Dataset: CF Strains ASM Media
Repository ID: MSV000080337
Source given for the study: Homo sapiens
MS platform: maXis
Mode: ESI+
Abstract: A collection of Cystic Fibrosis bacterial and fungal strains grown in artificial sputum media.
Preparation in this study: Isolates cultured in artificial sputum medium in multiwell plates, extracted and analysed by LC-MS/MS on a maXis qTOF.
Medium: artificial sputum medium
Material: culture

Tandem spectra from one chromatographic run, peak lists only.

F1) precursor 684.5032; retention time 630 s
250.1444; 21
288.1247; 20
289.1202; 19
295.0833; 23
306.1414; 27
309.1347; 47
382.2214; 56
494.3495; 19
494.3678; 21
512.3621; 24
519.3676; 100
520.3758; 26
624.4804; 37
626.4442; 43

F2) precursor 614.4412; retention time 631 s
97.0704; 11
115.0875; 37
194.9208; 11
221.0822; 17
223.0931; 10
235.0972; 12
247.2478; 10
268.0885; 12
341.2794; 17
390.1878; 18
502.3198; 13
503.3176; 15
559.5089; 18
614.4407; 100

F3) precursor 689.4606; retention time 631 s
190.9009; 10
235.1380; 7
236.1753; 8
251.1231; 7
263.1212; 10
306.2084; 16
309.1374; 20
310.1380; 9
515.3127; 10
549.4855; 9
686.4570; 15
687.4721; 14
687.5248; 8
689.4612; 100

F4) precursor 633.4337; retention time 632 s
157.1310; 16
177.0870; 26
264.2654; 42
264.3209; 14
282.2811; 14
348.2602; 14
362.2695; 18
380.3546; 13
521.3082; 35
522.3066; 15
574.4443; 18
631.4067; 15
631.4926; 14
633.4326; 100

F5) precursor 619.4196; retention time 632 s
181.0826; 4
204.9773; 4
391.9851; 5
393.9743; 4
471.2687; 5
477.9930; 5
507.2968; 9
508.2957; 5
538.4377; 5
558.0166; 8
560.5181; 5
561.3264; 4
617.5646; 5
619.4180; 100

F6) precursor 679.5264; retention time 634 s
233.1303; 19
279.1353; 51
335.1985; 34
353.2099; 35
363.2684; 17
391.2620; 100
392.2635; 59
409.2682; 28
465.3307; 20
521.3928; 30
595.4669; 45
596.4642; 21
677.4033; 64
679.5240; 20

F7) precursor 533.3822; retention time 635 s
151.1231; 4
155.1745; 4
266.1779; 8
281.2953; 21
282.2801; 100
299.3077; 13
318.7943; 4
378.2975; 15
391.3659; 6
421.2589; 4
423.2671; 5
489.7984; 4
531.3876; 7
533.3840; 15

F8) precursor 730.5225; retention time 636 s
107.0833; 10
184.0749; 100
195.0069; 9
279.0774; 13
297.0990; 15
297.1401; 10
316.9961; 11
455.1935; 9
543.4976; 9
592.5438; 13
632.7628; 9
728.5079; 34
728.6498; 10
730.5227; 79

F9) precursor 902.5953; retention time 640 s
206.1343; 7
309.1280; 7
329.1180; 7
367.1389; 8
406.2001; 7
423.2083; 7
480.2587; 9
538.3246; 7
732.7222; 7
738.5480; 11
899.5808; 9
900.5818; 15
900.6767; 7
902.5960; 100

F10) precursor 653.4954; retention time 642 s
116.0749; 17
165.0869; 15
203.1288; 15
223.0997; 15
246.1458; 14
249.0798; 13
264.2694; 28
265.0710; 15
284.2920; 14
391.2991; 14
447.4697; 15
475.4706; 14
567.3427; 17
653.4952; 100

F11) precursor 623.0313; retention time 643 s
208.1974; 35
222.1156; 29
264.2710; 93
264.3016; 29
265.2745; 28
415.3450; 28
455.9995; 46
475.9914; 43
477.9972; 42
540.0106; 100
558.0184; 32
620.3670; 50
621.3661; 33
623.0369; 73

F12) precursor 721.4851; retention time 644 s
221.0798; 5
249.0839; 7
264.2696; 13
265.2705; 9
267.0865; 15
285.1008; 5
341.1622; 5
519.4973; 7
542.4921; 11
549.3473; 5
607.3447; 8
661.4636; 13
719.4678; 48
721.4861; 100

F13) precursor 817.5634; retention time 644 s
184.0745; 39
185.0746; 12
265.1077; 17
281.1052; 12
283.1215; 30
639.6124; 15
656.6254; 14
704.4354; 12
757.5401; 19
759.4995; 15
814.5458; 31
815.0378; 21
815.5490; 12
817.5618; 100

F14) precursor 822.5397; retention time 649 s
265.1067; 14
281.0931; 18
283.1212; 43
284.1274; 12
305.9788; 14
308.1187; 13
707.3943; 14
760.5288; 12
761.5165; 20
762.5358; 19
818.5568; 26
819.5209; 48
820.5475; 62
822.5416; 100

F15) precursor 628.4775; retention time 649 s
71.0668; 21
105.0727; 19
115.8863; 20
169.0526; 25
179.0730; 24
195.0675; 43
221.0437; 42
223.0604; 39
239.0561; 100
241.0716; 91
242.0744; 33
257.0663; 24
295.1186; 27
521.2977; 22

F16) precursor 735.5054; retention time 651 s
120.9689; 13
164.0078; 17
184.0757; 97
185.0787; 11
219.0634; 11
255.0898; 11
562.3655; 14
564.3763; 10
622.3899; 9
624.3787; 10
673.4578; 10
675.4764; 12
733.4848; 91
735.5012; 100

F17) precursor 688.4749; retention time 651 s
237.2242; 11
239.2431; 12
334.1888; 11
464.2245; 12
549.5048; 16
550.4955; 14
550.8915; 11
576.3556; 22
577.3607; 12
631.4630; 12
685.3710; 16
685.4291; 13
686.4553; 14
688.4775; 100

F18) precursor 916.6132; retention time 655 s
192.0096; 9
321.1257; 8
378.1897; 14
397.2039; 8
421.2035; 7
504.2544; 20
583.2482; 7
601.5214; 8
839.0087; 8
884.1606; 7
912.6506; 8
914.5901; 18
914.6597; 8
916.6118; 100

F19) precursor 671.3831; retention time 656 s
87.0474; 10
89.0451; 9
91.9192; 9
219.1363; 8
260.0369; 10
281.1034; 8
313.1857; 12
335.2374; 9
475.2710; 8
489.3585; 11
553.3906; 10
669.4922; 10
669.5328; 11
671.3826; 100

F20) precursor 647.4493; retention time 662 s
190.1243; 15
193.0519; 13
211.0625; 40
229.0726; 29
264.2700; 9
286.1456; 41
304.1552; 27
322.1651; 21
406.2229; 12
475.3025; 17
490.3507; 10
535.3230; 23
587.4316; 10
647.4478; 100

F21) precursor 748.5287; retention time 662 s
184.0743; 19
223.0979; 13
225.0758; 12
253.1073; 21
260.1599; 17
334.1639; 15
378.2753; 16
554.4026; 18
606.5438; 14
688.5126; 28
744.5372; 53
745.5427; 63
746.5372; 29
748.5253; 100

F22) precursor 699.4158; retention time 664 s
81.0759; 3
156.0650; 3
157.1247; 3
184.0746; 22
203.1261; 2
262.1732; 2
264.2696; 5
309.2019; 2
419.3249; 3
550.5190; 3
598.5949; 3
679.4437; 3
696.5276; 3
699.4166; 100

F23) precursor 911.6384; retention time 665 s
293.1788; 55
318.8429; 46
358.3674; 54
360.1808; 61
378.1923; 76
415.2209; 100
420.2073; 61
451.2581; 50
536.3579; 47
620.4230; 49
740.4814; 54
742.5186; 47
799.5418; 49
909.5858; 54

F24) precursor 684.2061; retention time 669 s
149.0474; 22
221.0860; 39
225.0440; 27
239.0970; 40
281.0527; 15
299.0654; 23
355.0702; 73
356.0731; 21
357.0676; 15
359.0304; 100
360.0322; 26
429.0902; 80
430.0925; 42
431.0880; 27

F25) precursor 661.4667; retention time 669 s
179.1916; 8
288.2372; 14
477.3214; 29
478.3208; 11
479.3184; 11
489.3224; 15
495.0932; 8
504.3940; 10
549.3505; 17
550.3694; 11
601.4433; 10
602.5177; 8
658.5070; 16
661.4671; 100

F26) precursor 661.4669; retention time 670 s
153.0577; 5
199.0954; 7
208.1319; 7
249.1857; 5
295.1938; 7
308.1518; 6
437.2209; 5
477.3226; 19
478.3185; 12
549.3415; 7
605.3901; 6
658.5075; 5
659.4191; 5
661.4664; 100

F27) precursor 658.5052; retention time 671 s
179.0754; 21
197.0878; 18
207.0645; 23
208.1330; 21
225.0782; 34
309.2065; 17
335.2384; 17
477.3182; 100
478.3204; 16
489.3131; 18
550.3383; 19
588.5391; 17
656.4896; 21
658.5132; 26

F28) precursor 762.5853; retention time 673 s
107.9716; 6
164.0133; 7
184.0742; 100
197.0887; 7
269.1581; 6
289.1657; 6
306.1367; 6
436.2613; 10
625.5198; 7
650.4592; 14
653.4653; 7
702.5184; 6
760.5251; 22
762.5880; 44

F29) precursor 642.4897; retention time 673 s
151.0399; 7
193.0508; 43
195.0639; 15
211.0618; 100
212.0640; 17
213.0756; 44
214.0813; 11
229.0682; 10
325.2063; 7
343.2296; 8
391.2800; 12
528.8840; 7
535.3256; 8
640.4137; 10

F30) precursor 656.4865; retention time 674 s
208.1358; 17
295.1910; 12
297.2122; 15
306.2454; 20
334.2411; 14
432.2368; 17
477.3204; 65
544.3679; 17
545.3655; 16
546.3881; 14
549.3325; 15
588.5273; 17
590.5452; 17
656.4874; 100

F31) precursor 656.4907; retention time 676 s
179.0755; 10
209.1309; 9
211.1365; 9
225.0764; 15
268.2366; 11
288.2353; 12
295.1326; 11
295.1907; 20
306.2450; 13
432.2338; 10
477.3191; 45
544.3649; 23
545.3674; 10
656.4889; 100

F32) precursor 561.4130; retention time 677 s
95.0871; 16
282.2816; 24
309.3305; 30
310.3098; 36
327.3299; 35
337.1622; 56
338.1633; 17
383.1984; 16
449.2865; 42
457.2790; 16
518.4229; 17
559.3831; 58
559.5171; 49
561.4127; 100

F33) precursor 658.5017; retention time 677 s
197.0846; 17
207.0725; 17
225.0789; 47
297.2100; 23
432.2502; 18
433.2380; 23
434.2451; 24
477.3253; 25
478.3283; 18
544.3597; 66
549.3366; 24
655.4955; 29
656.4889; 98
658.5021; 100

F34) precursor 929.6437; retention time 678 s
124.0901; 17
210.1065; 12
221.1097; 12
423.2298; 13
534.4036; 14
636.4543; 12
747.4982; 13
756.5714; 12
810.5406; 13
869.6172; 27
870.6194; 22
871.6280; 14
927.6731; 12
929.6382; 100

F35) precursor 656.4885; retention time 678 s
179.0761; 8
225.0767; 43
264.1198; 16
306.2474; 7
352.2506; 9
414.2208; 7
432.2391; 19
477.3235; 13
478.3249; 8
544.3648; 47
545.3646; 18
546.3780; 29
547.3799; 7
656.4850; 100

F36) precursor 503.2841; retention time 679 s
145.1020; 17
197.0834; 12
200.0685; 15
267.0883; 12
357.1830; 12
361.2406; 11
370.2235; 14
410.3531; 13
443.1242; 11
455.4017; 14
457.2841; 31
458.2834; 17
483.3836; 12
503.2825; 100

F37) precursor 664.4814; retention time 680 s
179.0703; 7
181.0898; 7
225.0768; 20
227.1248; 7
297.2095; 9
437.2159; 8
549.3379; 23
550.3409; 9
601.4500; 11
602.4548; 7
603.4565; 10
661.4656; 100
662.4684; 70
664.4815; 14

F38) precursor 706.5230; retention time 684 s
158.1293; 8
177.0869; 11
184.0759; 100
185.0803; 12
197.1137; 8
264.1268; 12
306.1344; 12
339.2851; 8
367.1464; 8
421.2721; 8
495.2593; 10
550.4102; 14
685.5710; 9
706.5246; 42

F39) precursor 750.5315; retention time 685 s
205.0881; 7
251.0917; 23
320.1547; 10
420.2802; 7
521.4024; 7
633.5816; 7
666.5281; 17
667.5294; 12
688.5096; 30
689.5156; 19
746.5712; 8
747.4998; 30
748.5275; 100
750.5414; 8

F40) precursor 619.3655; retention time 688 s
105.0707; 20
116.0898; 18
124.1231; 21
244.8842; 20
252.2711; 18
264.2683; 24
281.2600; 20
282.2767; 30
393.9787; 20
415.9811; 18
477.9934; 28
540.0030; 34
573.3557; 25
619.3668; 100

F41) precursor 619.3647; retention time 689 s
122.1047; 27
131.0901; 25
161.0833; 25
218.0807; 23
242.2776; 26
264.2725; 35
289.9415; 25
324.3387; 22
456.9966; 26
461.3498; 23
540.0063; 43
558.0097; 33
617.4481; 25
619.3672; 100

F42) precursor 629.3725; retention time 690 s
101.0728; 7
153.0546; 6
287.8824; 6
295.2751; 6
311.3091; 5
313.2692; 6
317.2147; 9
320.2316; 5
327.0259; 6
373.2424; 6
496.2698; 7
554.3396; 6
587.0119; 6
629.3725; 100

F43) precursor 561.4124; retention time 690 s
223.1325; 15
282.2771; 21
282.2820; 16
310.3173; 21
337.1643; 33
337.2490; 14
338.1660; 39
449.2852; 75
450.2877; 27
480.9992; 18
558.4510; 16
559.3885; 18
559.5142; 43
561.4100; 100

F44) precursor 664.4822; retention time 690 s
183.1049; 7
203.1304; 9
225.0756; 7
229.1047; 7
264.2689; 8
495.2666; 7
604.5515; 7
607.3953; 10
628.0104; 7
654.5678; 8
661.4658; 100
661.5961; 9
662.4687; 83
664.4828; 62

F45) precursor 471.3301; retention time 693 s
93.0741; 17
99.0826; 13
102.9705; 14
113.0644; 17
179.0052; 13
222.0626; 13
312.8060; 9
362.2732; 10
405.1714; 9
425.3099; 9
467.2370; 9
469.3190; 9
469.3826; 41
471.3297; 100

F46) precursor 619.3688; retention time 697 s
168.0012; 68
264.2759; 52
309.9644; 63
333.9505; 53
391.9798; 61
415.9815; 51
455.9859; 68
475.9948; 71
477.9885; 51
511.2670; 58
540.0107; 100
540.0863; 77
558.0223; 60
619.3684; 97

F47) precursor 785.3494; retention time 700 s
107.0494; 31
146.9832; 11
163.1108; 10
184.0752; 100
184.0974; 18
185.0734; 11
185.9132; 11
187.0887; 11
311.0709; 11
351.2267; 10
415.1786; 11
563.2368; 22
576.4387; 16
619.2922; 10

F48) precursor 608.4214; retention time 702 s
106.0371; 10
115.0900; 13
135.1179; 9
145.0880; 10
264.2694; 9
266.2774; 10
290.2495; 7
309.3285; 7
322.3102; 7
355.2479; 7
530.5237; 9
605.4750; 11
605.7131; 11
608.4199; 100

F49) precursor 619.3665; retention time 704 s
167.0750; 19
194.1974; 20
252.2714; 17
280.7139; 18
282.2781; 26
283.2608; 27
371.2608; 17
429.2995; 22
447.2808; 19
477.9948; 22
479.0449; 19
539.9918; 38
573.3600; 18
619.3684; 100

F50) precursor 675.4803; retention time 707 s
111.1132; 19
163.0752; 20
163.1362; 19
169.9156; 25
205.1993; 19
230.1381; 19
231.1373; 20
265.2070; 26
335.2191; 19
564.3491; 27
595.5049; 25
614.4775; 20
670.5228; 20
675.4821; 100

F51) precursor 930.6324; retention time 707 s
54.0386; 26
117.0933; 40
200.1196; 47
203.1270; 45
215.1464; 31
233.1787; 25
255.1523; 28
261.1752; 29
287.1849; 31
309.2260; 22
778.5073; 29
869.6345; 35
928.6799; 55
930.6441; 100

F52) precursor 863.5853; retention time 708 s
200.1642; 21
243.2075; 6
278.1916; 9
281.1136; 6
293.1045; 8
310.0955; 7
311.1142; 25
312.1177; 6
312.1660; 6
334.1721; 6
801.5391; 9
803.5701; 7
861.5644; 35
863.5900; 100

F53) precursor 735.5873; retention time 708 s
184.0735; 79
233.1295; 16
279.1369; 24
363.1889; 19
391.2598; 100
392.2613; 22
410.2756; 24
521.3978; 21
522.3989; 25
597.4934; 20
651.5255; 29
677.4856; 24
678.4702; 16
735.5892; 41

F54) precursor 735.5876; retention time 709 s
184.0755; 36
279.1353; 27
285.1154; 15
391.2604; 100
392.2627; 51
393.2690; 13
409.2730; 20
493.4121; 12
521.3989; 54
522.3970; 28
623.4669; 15
651.5305; 21
677.4682; 13
735.5864; 38

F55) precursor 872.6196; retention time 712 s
145.0852; 18
184.0803; 18
377.2251; 17
404.1951; 19
407.4829; 18
416.2247; 15
420.1949; 15
421.2606; 16
422.2567; 15
450.2452; 14
689.4630; 17
812.6033; 17
870.6053; 54
872.6226; 100

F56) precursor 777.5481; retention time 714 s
193.0865; 6
221.0764; 6
239.0916; 5
265.0737; 7
267.0880; 11
285.0967; 19
391.2591; 6
521.3907; 5
663.4138; 7
665.4422; 5
717.5150; 6
718.5228; 6
775.5311; 53
777.5487; 100

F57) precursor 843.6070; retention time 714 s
87.0448; 10
175.1325; 7
203.1318; 6
260.1604; 9
367.2080; 6
415.8153; 6
676.4294; 6
761.5842; 11
763.6097; 6
764.6022; 7
783.5831; 6
840.5641; 6
841.6696; 6
843.6049; 100

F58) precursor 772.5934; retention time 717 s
221.0866; 23
239.0902; 27
265.0705; 29
267.0892; 72
268.0931; 36
283.0862; 20
285.0994; 100
336.1502; 20
341.1627; 68
397.2220; 20
447.3195; 22
605.4073; 24
715.5219; 27
717.5286; 22

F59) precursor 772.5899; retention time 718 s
184.0731; 23
211.1071; 19
221.0817; 25
263.0974; 19
265.0778; 27
267.0887; 87
268.0970; 27
283.0836; 28
285.0984; 100
299.0448; 20
323.1467; 22
341.1617; 31
453.2824; 31
663.4139; 25

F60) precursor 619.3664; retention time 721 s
68.9330; 26
135.1151; 29
184.2068; 31
291.2007; 26
477.0795; 29
480.4199; 28
540.0089; 39
557.4567; 27
561.4437; 33
580.4375; 26
583.4684; 33
616.4673; 36
617.4811; 35
619.3627; 100

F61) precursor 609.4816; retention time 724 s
109.0990; 22
115.0918; 12
186.1330; 11
250.2986; 11
327.2287; 100
328.2307; 27
328.7723; 11
340.3524; 11
341.2826; 11
371.3065; 17
479.2694; 20
521.4047; 13
584.3575; 12
609.4816; 22

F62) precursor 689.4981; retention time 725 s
113.1319; 9
195.0655; 9
298.1179; 10
321.2043; 10
351.2125; 9
447.3777; 9
505.3356; 9
563.3967; 10
577.3727; 31
578.4158; 10
636.2686; 9
686.5876; 13
687.5156; 9
689.4952; 100

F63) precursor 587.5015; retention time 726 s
115.9677; 8
187.0995; 9
274.9086; 8
290.1704; 9
301.2294; 8
308.2958; 8
459.3247; 9
479.3462; 8
530.3760; 13
530.4301; 16
572.4862; 10
584.4758; 14
585.4553; 20
587.5018; 100

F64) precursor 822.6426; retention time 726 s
197.0775; 8
260.1666; 10
277.1445; 10
323.1589; 9
331.2310; 8
368.2076; 8
480.3300; 8
583.4729; 13
609.4771; 12
614.4799; 8
666.5384; 10
683.4102; 8
820.5985; 14
822.6439; 100

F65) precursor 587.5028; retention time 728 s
91.0560; 15
95.0850; 17
198.9995; 14
301.2179; 25
305.2470; 72
325.3198; 15
328.2304; 14
336.3266; 16
380.2656; 16
401.2220; 13
427.2584; 29
585.4413; 25
585.5486; 24
587.5004; 100

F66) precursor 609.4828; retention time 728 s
87.0475; 8
96.0761; 5
110.1118; 7
266.1663; 6
310.3352; 5
312.2923; 7
327.2280; 100
327.2853; 7
328.2328; 19
330.2408; 5
447.0576; 5
472.3763; 6
566.3582; 6
609.4798; 37

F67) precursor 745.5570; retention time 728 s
81.0705; 18
206.1630; 15
327.2264; 26
474.2792; 17
573.3972; 21
587.5090; 15
601.5161; 19
602.5258; 20
605.5626; 21
609.4889; 22
633.4250; 25
635.4171; 16
743.5142; 15
745.5596; 100

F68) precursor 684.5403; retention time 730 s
121.0639; 14
149.0596; 36
177.0574; 12
183.0649; 15
193.0517; 36
221.0456; 57
239.0568; 100
240.0612; 20
241.0807; 14
257.0675; 37
295.1216; 16
296.1238; 11
313.1315; 25
577.3694; 19

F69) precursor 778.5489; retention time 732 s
115.1141; 62
177.1164; 52
184.0759; 48
190.0754; 50
267.0854; 54
327.2266; 80
336.1514; 70
609.4919; 59
610.5036; 100
709.3994; 49
715.5351; 53
775.5372; 60
776.5381; 76
778.5551; 57

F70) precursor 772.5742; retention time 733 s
259.8904; 12
267.0906; 15
283.0810; 12
285.0964; 12
323.1425; 11
327.2382; 12
335.2235; 15
359.0424; 12
391.2835; 52
392.2873; 14
519.3638; 17
520.3687; 12
715.5494; 13
772.5721; 100

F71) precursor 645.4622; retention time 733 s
115.0730; 12
157.1077; 11
203.1312; 17
264.2638; 11
271.2833; 11
291.2231; 14
327.2336; 34
469.3543; 11
561.4844; 14
587.4956; 17
609.4852; 100
610.4903; 53
642.4832; 16
645.4690; 15

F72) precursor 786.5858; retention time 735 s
107.0526; 4
184.0748; 19
279.0889; 4
353.1687; 5
376.1720; 5
395.1705; 4
506.3178; 4
599.5148; 6
618.4362; 4
672.4355; 9
674.4610; 10
692.0706; 4
784.5665; 24
786.5847; 100

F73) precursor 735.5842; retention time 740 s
184.0746; 100
231.9484; 15
279.1343; 19
327.2372; 24
391.2630; 73
392.2594; 17
393.2523; 16
409.2725; 57
521.4014; 81
597.4861; 19
605.4528; 15
651.5422; 18
655.6227; 15
735.5862; 28

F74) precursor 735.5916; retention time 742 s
120.9665; 29
184.0746; 59
391.2599; 100
392.2636; 44
409.2769; 67
465.3376; 22
521.3959; 82
522.4019; 54
539.4081; 22
575.5069; 29
623.4660; 36
624.4612; 22
695.4617; 21
735.5919; 49

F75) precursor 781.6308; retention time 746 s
87.0459; 29
173.1553; 37
242.2689; 29
258.1663; 32
297.0988; 50
336.1444; 100
337.1555; 41
392.2098; 57
410.2190; 42
448.2855; 27
522.3290; 38
723.4844; 41
735.6059; 34
778.5430; 29

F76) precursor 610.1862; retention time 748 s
149.0447; 26
167.0553; 34
221.0860; 43
239.0959; 52
267.0000; 24
281.0547; 18
285.0129; 47
299.0640; 48
300.0631; 29
327.2318; 25
355.0719; 100
356.0722; 52
357.0707; 27
418.9966; 26

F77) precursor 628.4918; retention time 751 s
90.9801; 10
237.1111; 12
282.0574; 10
314.2908; 9
351.3126; 10
361.1270; 9
495.9148; 11
501.0453; 9
560.5002; 100
560.9403; 16
561.5039; 26
625.4000; 13
625.6423; 14
626.2988; 12

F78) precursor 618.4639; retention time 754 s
211.0354; 21
232.9820; 20
234.9310; 21
249.1147; 16
393.9742; 16
505.3730; 17
542.6238; 19
557.4382; 22
557.5331; 31
558.0131; 24
560.4999; 100
561.5010; 36
615.5825; 22
616.0889; 16

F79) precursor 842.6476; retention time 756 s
87.0441; 12
117.0945; 14
157.1271; 11
200.1285; 10
261.1689; 12
355.0337; 10
477.3148; 11
487.3163; 11
520.4205; 12
560.5972; 10
730.5224; 11
779.1798; 11
840.6326; 18
842.6483; 100

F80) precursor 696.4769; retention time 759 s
87.0419; 16
149.1332; 16
253.0772; 13
289.2336; 14
290.2453; 14
301.0076; 13
325.2055; 20
419.2351; 13
533.3281; 15
560.5027; 100
561.5027; 41
562.5034; 20
667.7971; 16
694.6243; 21

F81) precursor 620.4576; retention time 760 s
130.1590; 20
149.0482; 17
211.0784; 20
413.9742; 21
505.3483; 29
506.3589; 19
540.0017; 22
560.5024; 100
561.5076; 48
562.4969; 32
573.3578; 21
617.4874; 35
618.4752; 27
618.6104; 22

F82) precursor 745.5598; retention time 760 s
173.1677; 17
184.0779; 21
214.1538; 16
241.0729; 18
400.7536; 17
438.3210; 16
452.4159; 14
521.2949; 16
560.3854; 15
605.5587; 30
633.4300; 33
649.4047; 18
675.6068; 14
745.5553; 100

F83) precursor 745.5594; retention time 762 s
87.0461; 21
107.0587; 18
117.0859; 16
184.0742; 25
205.1399; 16
308.2939; 18
503.3157; 17
601.5280; 25
602.5186; 17
605.5468; 21
609.4814; 20
633.4299; 37
634.4648; 16
745.5607; 100

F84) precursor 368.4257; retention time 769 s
97.0635; 10
125.1239; 18
160.9397; 8
175.1506; 8
183.1803; 11
244.1195; 11
267.2699; 10
324.3264; 23
325.3495; 14
337.3661; 10
368.4301; 100

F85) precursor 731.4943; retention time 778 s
83.0858; 3
184.0739; 7
327.2210; 2
618.3702; 2
647.4258; 2
685.4398; 7
686.4404; 84
687.0837; 2
687.4446; 100
687.5442; 3
688.4448; 21
689.4464; 7
692.1437; 2
728.4643; 3

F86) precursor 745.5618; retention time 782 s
77.0412; 18
243.2050; 16
495.2697; 25
496.2615; 19
551.3287; 40
603.5428; 25
605.5515; 22
607.3873; 28
633.4472; 17
663.4536; 46
664.4610; 20
685.4430; 43
686.4437; 34
745.5638; 100

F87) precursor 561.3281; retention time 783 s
103.0411; 13
132.1031; 13
140.0513; 15
188.0174; 15
371.2190; 13
381.7096; 18
399.1877; 12
457.2705; 27
473.2719; 12
515.3143; 37
559.3818; 53
559.5191; 36
559.5696; 11
561.3251; 100

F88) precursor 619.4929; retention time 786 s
90.9764; 40
109.1005; 35
115.1174; 46
282.0811; 38
415.9694; 40
478.9796; 38
505.3546; 46
540.0100; 45
557.4529; 39
558.0163; 45
616.5846; 83
617.4835; 47
617.5905; 42
619.4908; 100

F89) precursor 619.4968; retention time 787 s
87.0459; 24
137.0705; 27
262.2542; 26
331.9563; 42
363.2607; 27
398.3665; 25
477.9926; 34
540.0090; 31
573.3621; 29
615.5631; 32
616.5790; 54
617.5188; 61
617.9068; 30
619.4937; 100

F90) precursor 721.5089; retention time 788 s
495.2686; 7
542.4902; 9
543.4855; 4
551.3272; 7
576.5085; 7
577.5196; 11
607.3962; 11
608.3936; 5
609.3921; 4
663.4527; 8
666.4847; 6
685.4365; 100
718.5450; 4
719.5549; 4

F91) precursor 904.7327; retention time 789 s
97.1020; 7
117.0895; 8
124.0892; 9
242.2866; 100
243.2894; 19
244.2288; 8
247.1686; 11
422.8947; 7
491.9132; 7
594.7305; 8
607.3992; 14
608.3936; 8
663.4590; 17
904.7414; 9
